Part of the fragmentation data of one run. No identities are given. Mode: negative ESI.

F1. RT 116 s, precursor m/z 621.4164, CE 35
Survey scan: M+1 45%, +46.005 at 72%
- Trace: 90.860, 99.024, 112.985, 171.085, 229.017, 296.110, 339.199, 564.166
- Minor: 116.922, 291.197, 295.227, 323.167
- Major: 621.419
- Dominant: 325.183

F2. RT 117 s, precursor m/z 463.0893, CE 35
- Minor: 212.113, 296.921, 362.064, 388.920
- Major: 242.943, 260.198, 311.167, 325.183, 327.178, 357.262, 365.981, 375.273, 400.094, 417.320, 459.268
- Dominant: 174.955

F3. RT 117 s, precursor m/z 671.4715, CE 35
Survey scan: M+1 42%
- Trace: 144.139, 295.227, 305.214, 311.204, 329.215, 348.167, 417.305, 634.856, 635.429
- Minor: 325.183
- Dominant: 339.198

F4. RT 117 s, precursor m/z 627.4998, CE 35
- Trace: 316.376, 364.380
- Minor: 325.183, 355.270, 407.186
- Major: 339.199, 581.438
- Dominant: 295.226

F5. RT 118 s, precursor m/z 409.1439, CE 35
- Trace: 86.995, 183.011, 183.142, 286.746, 308.710, 341.172
- Minor: 341.195
- Dominant: 325.183

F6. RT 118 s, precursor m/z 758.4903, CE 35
- Minor: 93.084, 94.014, 94.926, 98.105, 98.889, 107.880, 110.858, 117.875, 159.926, 163.017, 173.820, 243.721, 305.213, 311.165, 535.652
- Major: 325.183, 339.197, 600.361
- Dominant: 692.471, 712.471, 722.513

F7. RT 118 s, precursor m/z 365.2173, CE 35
- Trace: 94.980, 154.122, 155.954, 219.150, 300.304, 302.801, 315.818, 338.986
- Major: 319.225
- Dominant: 297.242

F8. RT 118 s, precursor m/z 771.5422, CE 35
- Trace: 90.034, 104.105, 110.974, 113.091, 140.906, 251.278, 289.197
- Minor: 305.214, 725.440, 735.487
- Major: 339.199
- Dominant: 325.183

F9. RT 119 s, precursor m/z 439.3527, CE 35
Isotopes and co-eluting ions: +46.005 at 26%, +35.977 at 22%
- Major: 69.046, 117.038, 136.182, 162.973, 182.957, 201.032, 201.044, 202.063, 232.114, 397.731
- Dominant: 338.223, 395.294

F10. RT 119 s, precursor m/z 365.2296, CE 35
- Trace: 94.980, 205.092, 256.153, 287.077, 311.086, 331.217
- Minor: 265.746, 319.226, 347.259
- Major: 365.233
- Dominant: 297.242

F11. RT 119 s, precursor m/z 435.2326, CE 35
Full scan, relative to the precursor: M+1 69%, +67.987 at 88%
- Minor: 76.045, 88.027, 90.058, 124.864, 125.132, 178.021, 179.034, 197.171, 210.843, 275.254, 337.860, 339.198, 402.814, 407.973, 427.455
- Major: 112.985, 297.045
- Dominant: 299.257, 367.245

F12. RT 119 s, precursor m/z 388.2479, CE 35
- Minor: 63.004, 95.878, 268.334
- Dominant: 388.251

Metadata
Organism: Homo sapiens
Acquired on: Obitrap ID-X Tribrid
Study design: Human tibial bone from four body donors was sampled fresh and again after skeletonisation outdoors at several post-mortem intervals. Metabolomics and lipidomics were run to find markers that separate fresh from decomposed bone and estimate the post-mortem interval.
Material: tibial bone
Clinical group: deceased body donor
Method: HILIC, negative ESI, metabolomics
Decomposition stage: Skeletonised
Time: 872 days post-mortem
Project: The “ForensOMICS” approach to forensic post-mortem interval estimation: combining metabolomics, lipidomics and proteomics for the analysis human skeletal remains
